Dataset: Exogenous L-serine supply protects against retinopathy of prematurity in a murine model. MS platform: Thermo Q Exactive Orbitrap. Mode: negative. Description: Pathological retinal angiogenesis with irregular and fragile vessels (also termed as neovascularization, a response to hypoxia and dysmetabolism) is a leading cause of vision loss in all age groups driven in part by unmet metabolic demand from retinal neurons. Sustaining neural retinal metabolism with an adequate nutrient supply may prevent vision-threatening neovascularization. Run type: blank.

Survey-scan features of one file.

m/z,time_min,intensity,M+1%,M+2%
162.9014,3.66,3.7e4,-,-
164.8983,3.66,2.4e4,-,-
78.3860,3.66,2.0e4,-,-
183.0297,3.66,1.3e4,-,-
164.9697,3.66,1.2e4,-,-
280.1302,3.66,1.0e4,-,-
296.1252,3.69,1.8e4,-,-
84.7227,3.69,1.5e4,-,-
174.9606,3.69,1.2e4,-,-
227.0923,3.69,1.0e4,-,-
189.0404,3.69,9.9e3,-,-
132.0292,3.69,9.6e3,-,-
84.7233,3.71,1.7e4,-,-
288.0370,3.71,1.5e4,-,-
202.1084,3.71,1.3e4,-,-
236.0929,3.71,9.8e3,-,-
132.0293,3.73,1.4e4,-,-
72.0078,3.73,1.1e4,-,-
247.0936,3.73,1.1e4,-,-
235.0723,3.73,1.1e4,-,-
69.8926,3.73,7.3e3,-,-
148.9992,3.75,2.5e4,-,-
171.0106,3.75,1.5e4,-,-
145.0585,3.75,1.5e4,-,-
74.0234,3.75,1.3e4,-,-
187.1072,3.75,1.3e4,-,-
150.0487,3.75,9.0e3,-,-
234.9310,3.75,7.9e3,-,-
137.0261,3.77,1.5e4,-,-
176.9278,3.77,1.2e4,-,-
279.1100,3.77,1.2e4,-,-
109.0599,3.77,1.1e4,-,-
263.1039,3.77,9.9e3,-,-
188.0199,3.77,9.4e3,-,-
119.0388,3.77,7.8e3,-,-
499.1478,3.79,2.0e4,-,-
88.4910,3.79,1.3e4,-,-
273.1094,3.79,9.0e3,-,-
85.0030,3.82,8.0e3,-,-
258.0984,3.84,1.2e4,-,-
178.9822,3.86,2.0e4,-,-
203.0672,3.86,1.4e4,-,-
187.2196,3.86,9.5e3,-,-
198.8635,3.88,1.0e4,-,-
131.0698,3.90,2.6e4,-,-
99.0550,3.90,1.3e4,-,-
153.0290,3.90,1.2e4,-,-
183.0100,3.90,1.2e4,-,-
221.0293,3.90,1.1e4,-,-
313.1740,3.90,9.9e3,-,-
139.0691,3.90,9.1e3,-,-
118.9919,3.90,7.0e3,-,-
108.0270,3.93,1.1e4,-,-
255.3056,3.93,7.0e3,-,-
126.0658,3.95,1.2e4,-,-
109.0598,3.95,1.1e4,-,-
132.0308,3.95,1.1e4,-,-
125.0535,3.95,1.0e4,-,-
204.0513,3.95,8.3e3,-,-
132.0827,3.95,8.2e3,-,-
91.0445,3.95,7.8e3,-,-
92.0204,3.97,2.5e4,-,-
78.3868,3.97,1.4e4,-,-
227.0924,3.97,1.2e4,-,-
117.9272,3.97,1.2e4,-,-
574.9829,3.97,1.1e4,-,-
83.0103,3.97,1.1e4,-,-
166.0970,3.97,9.9e3,-,-
107.0152,3.99,2.9e4,-,-
94.9628,3.99,1.9e4,-,-
82.0478,3.99,1.2e4,-,-
341.2051,3.99,1.1e4,-,-
206.1032,3.99,1.0e4,-,-
122.0472,3.99,8.8e3,-,-
513.1633,4.02,1.8e4,-,-
150.0487,4.02,1.4e4,-,-
100.9843,4.02,1.2e4,-,-
235.9738,4.02,1.2e4,-,-
906.1400,4.02,8.5e3,-,-
249.0881,4.04,1.6e4,-,-
178.0970,4.04,1.4e4,-,-
102.0084,4.04,9.5e3,-,-
93.0001,4.06,2.6e4,-,-
217.1079,4.06,1.3e4,-,-
233.9833,4.06,1.3e4,-,-
236.0927,4.06,9.1e3,-,-
119.0391,4.06,8.6e3,-,-
215.0752,4.06,8.0e3,-,-
162.0531,4.06,7.5e3,-,-
139.0610,4.08,2.5e4,-,-
176.0450,4.08,2.4e4,-,-
120.0314,4.08,1.4e4,-,-
144.0188,4.08,1.3e4,-,-
121.0028,4.08,1.3e4,-,-
129.0318,4.08,1.3e4,-,-
323.1672,4.08,9.9e3,-,-
269.1144,4.11,2.7e4,-,-
149.0817,4.11,2.5e4,-,-
244.1190,4.11,1.5e4,-,-
78.3869,4.11,1.4e4,-,-
